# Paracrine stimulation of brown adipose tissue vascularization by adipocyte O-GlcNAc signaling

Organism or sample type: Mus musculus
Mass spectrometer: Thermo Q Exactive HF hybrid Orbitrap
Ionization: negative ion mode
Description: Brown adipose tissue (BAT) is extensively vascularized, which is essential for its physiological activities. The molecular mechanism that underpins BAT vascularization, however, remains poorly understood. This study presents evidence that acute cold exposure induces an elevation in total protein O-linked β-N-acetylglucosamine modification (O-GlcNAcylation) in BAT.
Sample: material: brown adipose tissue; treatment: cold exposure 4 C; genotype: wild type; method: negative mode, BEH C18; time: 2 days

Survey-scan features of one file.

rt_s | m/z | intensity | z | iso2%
574 | 263.2014 | 2.6e4 | - | -
574 | 130.0510 | 2.3e4 | - | -
574 | 204.1241 | 1.6e4 | - | -
574 | 486.2621 | 1.6e4 | - | -
574 | 340.2574 | 1.5e4 | - | -
575 | 518.2493 | 2.1e5 | 1 | -
575 | 350.2699 | 1.1e5 | - | -
575 | 433.2358 | 7.5e4 | - | -
575 | 112.5675 | 6.8e4 | - | -
575 | 586.2375 | 4.9e4 | - | -
575 | 424.3067 | 3.7e4 | - | -
575 | 505.2947 | 3.1e4 | - | -
575 | 626.3112 | 2.3e4 | - | -
575 | 367.2490 | 2.0e5 | 1 | 12
575 | 407.1872 | 2.0e5 | 1 | -
575 | 323.2591 | 1.2e5 | 1 | -
575 | 398.2910 | 6.5e4 | - | -
575 | 614.3387 | 6.4e4 | - | -
575 | 694.2997 | 4.8e4 | - | -
575 | 410.2912 | 4.0e4 | - | -
575 | 475.1743 | 3.4e4 | - | -
575 | 486.3433 | 2.2e4 | - | -
576 | 589.3343 | 3.5e5 | 1 | 5
576 | 84.8014 | 1.4e5 | - | -
576 | 342.2648 | 1.0e5 | - | -
576 | 386.2370 | 6.7e4 | - | -
576 | 596.3008 | 5.4e4 | - | -
576 | 183.0101 | 4.8e4 | - | -
576 | 338.7767 | 4.2e4 | - | -
576 | 84.8023 | 4.2e4 | - | -
576 | 700.3078 | 3.7e4 | - | -
576 | 412.3068 | 3.1e4 | - | -
576 | 864.4898 | 2.9e4 | - | -
576 | 85.0523 | 2.6e4 | - | -
576 | 341.2694 | 1.7e4 | - | -
576 | 504.3089 | 2.4e5 | 1 | -
576 | 141.0848 | 2.1e5 | - | -
576 | 433.2595 | 1.3e5 | 1 | -
576 | 527.2862 | 9.2e4 | - | -
576 | 858.5364 | 7.6e4 | 1 | -
576 | 327.2329 | 6.2e4 | - | -
576 | 412.2527 | 6.1e4 | - | -
576 | 554.3018 | 5.6e4 | - | -
576 | 141.3357 | 5.1e4 | - | -
576 | 141.0866 | 4.9e4 | - | -
576 | 131.3224 | 4.4e4 | - | -
576 | 578.3103 | 3.6e4 | - | -
576 | 581.3203 | 2.6e4 | - | -
577 | 662.3320 | 3.3e5 | 1 | 7
577 | 632.3201 | 3.2e5 | 1 | -
577 | 656.3212 | 3.1e5 | 1 | -
577 | 125.0715 | 9.4e4 | - | -
577 | 568.2662 | 9.0e4 | 1 | -
577 | 303.2327 | 8.6e4 | 1 | -
577 | 239.2016 | 5.8e4 | - | -
577 | 586.3156 | 4.4e4 | - | -
577 | 885.5532 | 3.9e4 | - | -
577 | 897.5728 | 3.3e4 | 1 | -
577 | 563.4229 | 2.9e4 | - | -
577 | 208.2466 | 2.9e4 | - | -
577 | 1019.6114 | 2.7e4 | - | -
577 | 145.0871 | 1.7e4 | - | -
578 | 828.5782 | 2.0e5 | 1 | -
578 | 447.2515 | 1.9e5 | 1 | -
578 | 119.0715 | 1.4e5 | - | -
578 | 562.3155 | 9.0e4 | - | -
578 | 962.5567 | 7.0e4 | - | -
578 | 434.2371 | 5.3e4 | - | -
578 | 119.0728 | 3.7e4 | - | -
578 | 475.5742 | 3.4e4 | - | -
578 | 995.6135 | 2.8e4 | - | -
578 | 119.3223 | 2.8e4 | - | -
578 | 496.3050 | 2.4e4 | - | -
578 | 462.3222 | 1.9e4 | - | -
578 | 854.5954 | 1.9e4 | - | -
578 | 111.0088 | 1.7e4 | - | -
578 | 923.5445 | 3.3e5 | - | -
578 | 544.2647 | 1.7e5 | 1 | -
578 | 529.2538 | 1.2e5 | - | -
578 | 409.3071 | 7.6e4 | - | -
578 | 115.5696 | 7.0e4 | - | -
578 | 325.2745 | 4.7e4 | - | -
578 | 325.2385 | 2.8e4 | - | -
578 | 355.1948 | 2.1e4 | - | -
578 | 769.5057 | 1.7e4 | - | -
578 | 85.0295 | 1.6e4 | - | -
579 | 522.2832 | 1.6e5 | - | -
579 | 482.2940 | 1.4e5 | - | -
579 | 367.2312 | 8.9e4 | 1 | -
579 | 299.2014 | 8.1e4 | - | -
579 | 415.2257 | 5.4e4 | - | -
579 | 392.2920 | 2.2e4 | - | -
579 | 213.1132 | 1.5e4 | - | -
579 | 267.1961 | 1.3e4 | - | -
579 | 496.2675 | 3.2e5 | 1 | -
579 | 365.2309 | 2.7e5 | - | -
579 | 74.3122 | 2.7e5 | - | -
579 | 533.2877 | 2.3e5 | 1 | -
579 | 608.3202 | 2.0e5 | 1 | -
579 | 680.3209 | 1.3e5 | - | -
579 | 333.2201 | 9.3e4 | - | -
579 | 74.3129 | 8.4e4 | - | -
579 | 74.5630 | 5.1e4 | - | -
579 | 127.3189 | 3.9e4 | - | -
580 | 408.2520 | 2.3e5 | - | -
580 | 552.3088 | 7.2e4 | - | -
580 | 153.0848 | 5.8e4 | - | -
580 | 152.9959 | 5.6e4 | - | -
580 | 297.5897 | 5.3e4 | - | -
580 | 121.3188 | 3.9e4 | - | -
580 | 423.2517 | 3.9e4 | - | -
580 | 458.2678 | 3.6e4 | - | -
580 | 303.1999 | 2.0e4 | - | -
581 | 610.3163 | 3.1e5 | 1 | -
581 | 592.2657 | 2.2e5 | 1 | -
581 | 526.3133 | 1.7e5 | 1 | 45
581 | 381.2315 | 1.7e5 | - | -
581 | 120.8202 | 1.6e5 | - | -
581 | 424.3068 | 1.2e5 | - | -
581 | 720.3154 | 8.7e4 | 1 | -
581 | 356.2806 | 7.3e4 | - | -
581 | 580.3257 | 5.2e4 | - | -
581 | 116.0354 | 2.3e4 | - | -
581 | 986.5563 | 3.0e5 | 1 | -
581 | 131.3225 | 1.7e5 | - | -
581 | 131.0731 | 1.5e5 | - | -
581 | 525.0968 | 7.6e4 | - | -
581 | 947.5455 | 5.5e4 | - | -
581 | 214.0485 | 3.2e4 | - | -
582 | 1043.6122 | 1.6e5 | 1 | -
582 | 115.3200 | 1.4e5 | - | -
582 | 523.4653 | 1.3e5 | - | -
582 | 1025.5653 | 1.2e5 | 1 | -
582 | 586.3153 | 1.1e5 | - | -
582 | 115.5696 | 1.1e5 | - | -
582 | 529.2794 | 9.1e4 | - | -
582 | 525.0875 | 6.2e4 | - | -
582 | 391.2702 | 6.2e4 | - | -
582 | 458.5415 | 5.4e4 | - | -
582 | 472.3067 | 3.1e4 | - | -
582 | 563.4245 | 2.4e5 | 1 | -
582 | 1019.6138 | 2.2e5 | 1 | -
582 | 460.5975 | 1.5e5 | - | -
582 | 962.5574 | 1.5e5 | - | -
582 | 125.0730 | 9.3e4 | - | -
582 | 302.9832 | 8.8e4 | - | -
582 | 461.9437 | 6.9e4 | - | -
582 | 1001.5654 | 6.6e4 | - | -
582 | 532.3042 | 4.4e4 | - | -
582 | 243.1962 | 2.3e4 | - | -
583 | 562.3153 | 2.9e5 | 1 | -
583 | 141.3356 | 2.1e5 | - | -
583 | 141.0866 | 2.0e5 | - | -
583 | 300.8633 | 1.5e5 | - | -
583 | 301.5740 | 1.0e5 | - | -
583 | 141.3374 | 6.8e4 | - | -
583 | 302.9870 | 6.7e4 | - | -
583 | 224.0692 | 6.5e4 | - | -
583 | 196.0380 | 6.4e4 | - | -
583 | 554.3023 | 5.7e4 | - | -
583 | 938.5545 | 5.6e4 | 1 | -
583 | 410.2733 | 5.1e4 | - | -
583 | 368.2808 | 4.9e4 | - | -
583 | 301.5688 | 4.7e4 | - | -
583 | 158.0823 | 3.1e4 | - | -
583 | 225.0615 | 3.1e4 | - | -
584 | 995.6139 | 3.3e5 | 1 | -
584 | 632.3192 | 2.1e5 | 1 | -
584 | 75.3063 | 1.6e5 | - | -
584 | 538.2933 | 1.4e5 | - | -
584 | 257.2273 | 1.3e5 | 1 | -
584 | 75.5565 | 1.3e5 | - | -
584 | 475.5747 | 1.1e5 | - | -
584 | 977.5663 | 1.1e5 | - | -
584 | 476.9882 | 7.0e4 | - | -
584 | 149.3282 | 6.5e4 | - | -
584 | 208.2469 | 6.0e4 | - | -
584 | 111.0200 | 4.5e4 | - | -
584 | 284.2673 | 3.0e4 | - | -
584 | 953.5677 | 3.5e5 | 1 | -
584 | 119.0728 | 1.8e5 | - | -
584 | 119.3223 | 1.6e5 | - | -
584 | 494.2886 | 9.7e4 | - | -
584 | 369.2047 | 9.6e4 | - | -
584 | 425.2578 | 9.2e4 | - | -
584 | 438.3224 | 5.7e4 | - | -
584 | 417.2104 | 4.1e4 | - | -
584 | 137.0357 | 2.7e4 | - | -
585 | 514.2931 | 1.4e5 | 1 | -
585 | 610.2625 | 9.4e4 | 1 | -
585 | 215.0925 | 6.9e4 | - | -
585 | 145.0507 | 5.2e4 | - | -
585 | 185.0819 | 3.4e4 | - | -
585 | 340.2574 | 2.3e4 | - | -
585 | 144.9235 | 2.0e4 | - | -
585 | 326.2699 | 2.4e5 | - | -
585 | 740.5253 | 2.0e5 | 1 | -
585 | 127.3241 | 1.8e5 | - | -
585 | 323.2227 | 1.6e5 | 1 | -
585 | 347.2590 | 1.6e5 | - | -
585 | 449.2673 | 1.4e5 | - | -
585 | 612.2544 | 1.1e5 | - | -
585 | 606.3412 | 1.1e5 | - | -
585 | 369.2645 | 1.1e5 | - | -
585 | 555.4424 | 7.7e4 | - | -
585 | 356.2264 | 7.4e4 | - | -
585 | 377.1423 | 4.8e4 | - | -
585 | 127.3256 | 4.4e4 | - | -
585 | 409.2358 | 3.8e4 | - | -
585 | 233.1029 | 3.2e4 | - | -
585 | 619.2910 | 2.8e4 | - | -
585 | 133.9918 | 2.7e4 | - | -
585 | 327.2903 | 1.8e4 | - | -
585 | 529.2540 | 1.8e4 | - | -
586 | 590.3464 | 2.8e5 | 1 | -
586 | 289.2170 | 2.7e5 | 1 | -
586 | 490.2934 | 2.3e5 | 1 | -
586 | 299.2589 | 1.9e5 | 1 | -
586 | 434.2676 | 1.8e5 | 1 | -
586 | 647.3210 | 1.5e5 | 1 | -
586 | 285.2431 | 1.3e5 | - | -
586 | 577.2761 | 1.3e5 | - | -
586 | 276.9049 | 9.2e4 | - | -
586 | 413.1921 | 5.6e4 | - | -
586 | 586.2611 | 5.5e4 | - | -
586 | 343.2489 | 4.7e4 | - | -
586 | 469.2835 | 4.3e4 | - | -
586 | 592.2651 | 3.9e4 | - | -
586 | 658.3354 | 2.6e4 | - | -
586 | 700.3080 | 2.5e4 | - | -
586 | 414.3227 | 1.8e4 | - | -
586 | 885.5535 | 1.7e4 | - | -
586 | 148.0439 | 1.6e4 | - | -
586 | 345.2047 | 3.0e5 | 1 | -
586 | 378.3013 | 7.2e4 | - | -
586 | 338.2700 | 7.0e4 | - | -
586 | 382.2961 | 6.4e4 | - | -
586 | 431.2945 | 2.4e4 | - | -
586 | 518.2888 | 2.3e4 | - | -
586 | 185.1183 | 2.2e4 | - | -
586 | 305.0817 | 2.1e4 | - | -
586 | 199.1339 | 1.9e4 | - | -
586 | 609.4938 | 1.7e4 | - | -
586 | 127.0401 | 1.4e4 | - | -
587 | 572.2998 | 2.2e5 | 1 | -
587 | 535.3032 | 1.7e5 | 1 | -
587 | 552.3296 | 1.3e5 | - | -
587 | 506.2883 | 5.9e4 | - | -
587 | 550.3141 | 4.2e4 | 1 | -
587 | 362.1948 | 2.7e4 | - | -
587 | 450.2623 | 2.0e4 | - | -
587 | 622.3377 | 1.3e4 | - | -
588 | 614.3477 | 3.0e5 | 1 | -
588 | 498.3220 | 2.4e5 | 1 | -
588 | 507.3521 | 9.2e4 | 1 | -
588 | 562.2612 | 6.6e4 | 1 | -
588 | 458.2944 | 5.0e4 | - | -
588 | 135.0848 | 4.4e4 | - | -
588 | 681.2983 | 4.1e4 | - | -
588 | 391.2462 | 3.9e4 | - | -
588 | 423.2515 | 3.7e4 | - | -
588 | 354.2188 | 3.0e4 | - | -
588 | 557.3215 | 2.1e4 | - | -
588 | 624.3531 | 3.6e4 | - | -
588 | 167.9749 | 1.5e4 | - | -
589 | 614.3324 | 1.0e5 | 1 | -
589 | 520.3038 | 1.0e5 | 1 | -
589 | 594.2812 | 9.7e4 | 1 | -
589 | 480.2727 | 6.4e4 | - | -
589 | 655.4222 | 5.5e4 | 1 | -
589 | 407.2566 | 4.7e4 | - | -
589 | 376.2526 | 4.5e4 | - | -
589 | 131.5755 | 2.4e4 | - | -
589 | 146.9661 | 1.9e4 | - | -
589 | 183.1027 | 1.4e4 | - | -
590 | 321.2104 | 2.5e5 | 1 | -
590 | 165.9791 | 1.4e5 | - | -
590 | 467.3565 | 1.2e5 | 1 | -
590 | 406.2517 | 8.6e4 | - | -
590 | 129.9758 | 4.8e4 | - | -
590 | 870.5510 | 4.2e4 | - | -
590 | 414.2683 | 4.1e4 | - | -
590 | 316.9478 | 4.0e4 | - | -
590 | 102.9569 | 3.9e4 | - | -
590 | 233.0470 | 3.6e4 | - | -
590 | 503.3156 | 2.7e4 | - | -
590 | 588.2529 | 2.5e4 | - | -
590 | 488.3376 | 2.4e4 | - | -
590 | 144.0456 | 1.9e4 | - | -
590 | 896.5665 | 1.5e4 | - | -
590 | 104.9539 | 1.3e4 | - | -
590 | 392.2807 | 3.5e5 | 1 | -
590 | 585.3046 | 2.7e5 | 1 | -
590 | 406.2632 | 2.2e5 | - | -
590 | 353.2155 | 1.5e5 | - | -
590 | 623.3212 | 1.4e5 | 1 | -
590 | 382.2421 | 9.2e4 | - | -
590 | 248.9603 | 7.2e4 | - | -
590 | 221.9810 | 7.0e4 | - | -
590 | 180.9732 | 6.1e4 | - | -
590 | 353.1424 | 5.5e4 | - | -
590 | 382.2510 | 5.2e4 | - | -
590 | 584.3204 | 5.2e4 | - | -
590 | 435.2517 | 5.1e4 | - | -
590 | 619.3196 | 4.9e4 | - | -
590 | 367.2438 | 4.4e4 | - | -
590 | 393.1717 | 3.6e4 | - | -
590 | 407.1874 | 3.6e4 | - | -
590 | 715.5133 | 3.5e4 | - | -
590 | 555.2707 | 3.3e4 | - | -
590 | 457.1794 | 2.9e4 | - | -
590 | 379.1559 | 2.8e4 | - | -
590 | 97.0118 | 2.4e4 | - | -
590 | 814.5019 | 2.4e4 | - | -
590 | 160.0980 | 2.4e4 | - | -
590 | 529.4229 | 2.3e4 | - | -
590 | 744.2945 | 1.8e4 | - | -
590 | 339.2902 | 1.6e4 | - | -
590 | 234.0393 | 1.5e4 | - | -
590 | 167.0240 | 1.5e4 | - | -
591 | 481.3319 | 3.3e5 | 1 | -
591 | 426.3224 | 3.2e5 | 1 | -
591 | 391.2884 | 2.9e5 | 1 | 29
591 | 358.2517 | 2.7e5 | - | -
591 | 369.2646 | 2.6e5 | - | -
591 | 100.9336 | 2.3e5 | - | -
591 | 352.2857 | 2.1e5 | - | -
591 | 219.9839 | 2.1e5 | - | -
591 | 265.1476 | 1.7e5 | 1 | -
591 | 204.9731 | 1.3e5 | - | -
591 | 520.2650 | 1.1e5 | - | -
591 | 511.2822 | 1.1e5 | - | -
591 | 507.4410 | 9.5e4 | 1 | -
591 | 360.2488 | 9.0e4 | - | -
591 | 389.1919 | 8.4e4 | 1 | -
591 | 321.2195 | 7.9e4 | - | -
591 | 252.9440 | 6.9e4 | - | -
591 | 676.3080 | 6.3e4 | - | -
591 | 449.3125 | 6.1e4 | - | -
591 | 748.5228 | 5.2e4 | - | -
591 | 898.5808 | 3.5e4 | 1 | -
591 | 96.9602 | 3.3e4 | - | -
591 | 771.5211 | 3.0e4 | - | -
591 | 337.2746 | 3.0e4 | - | -
591 | 278.1839 | 2.8e4 | - | -
591 | 341.2063 | 2.6e4 | - | -
591 | 125.0009 | 2.5e4 | - | -
591 | 367.2854 | 2.5e4 | - | -
591 | 158.9786 | 2.5e4 | - | -
591 | 421.1869 | 2.4e4 | - | -
591 | 193.0354 | 1.9e4 | - | -
591 | 127.0150 | 1.7e4 | - | -
591 | 146.0824 | 1.7e4 | - | -
591 | 128.9596 | 1.6e4 | - | -
591 | 231.9316 | 1.6e4 | - | -
591 | 147.0300 | 1.3e4 | - | -
592 | 299.2226 | 3.0e5 | 1 | -
592 | 505.2541 | 2.9e5 | 1 | -
592 | 109.3186 | 2.1e5 | - | -
592 | 658.3350 | 1.0e5 | - | -
592 | 381.2468 | 9.7e4 | - | -
592 | 313.2383 | 6.9e4 | - | -
592 | 738.5094 | 4.7e4 | 1 | -
592 | 548.2978 | 4.4e4 | - | -
592 | 573.2427 | 4.3e4 | - | -
592 | 206.9702 | 4.0e4 | - | -
592 | 229.1443 | 4.0e4 | - | -
592 | 204.1241 | 3.8e4 | - | -
592 | 201.1133 | 3.7e4 | - | -
592 | 492.3618 | 3.3e4 | - | -
592 | 765.5306 | 3.3e4 | - | -
592 | 508.3036 | 3.2e4 | - | -
592 | 743.5438 | 2.6e4 | - | -
592 | 790.5337 | 2.0e4 | - | -
592 | 855.5984 | 1.9e4 | - | -
592 | 213.1132 | 1.7e4 | - | -
592 | 104.0353 | 1.6e4 | - | -
592 | 208.1455 | 1.6e4 | - | -
592 | 151.0402 | 1.5e4 | - | -
592 | 166.9824 | 1.3e4 | - | -
592 | 325.2748 | 2.3e5 | 1 | -
592 | 531.2694 | 2.1e5 | - | -
592 | 115.8226 | 1.9e5 | - | -
592 | 497.2875 | 1.5e5 | - | -
592 | 311.2590 | 1.4e5 | 1 | -
592 | 463.3005 | 1.1e5 | - | -
592 | 634.3350 | 1.0e5 | - | -
592 | 449.2670 | 7.7e4 | - | -
592 | 570.2818 | 6.0e4 | - | -
592 | 179.0350 | 5.5e4 | - | -
592 | 88.0404 | 4.0e4 | - | -
592 | 253.4885 | 3.9e4 | - | -
592 | 236.1052 | 3.5e4 | - | -
592 | 116.0353 | 2.8e4 | - | -
592 | 440.1507 | 2.7e4 | - | -
592 | 277.1225 | 2.5e4 | - | -
593 | 422.2675 | 2.4e5 | - | -
593 | 484.3096 | 1.1e5 | - | -
593 | 538.3141 | 9.1e4 | - | -
593 | 199.0976 | 2.6e4 | - | -
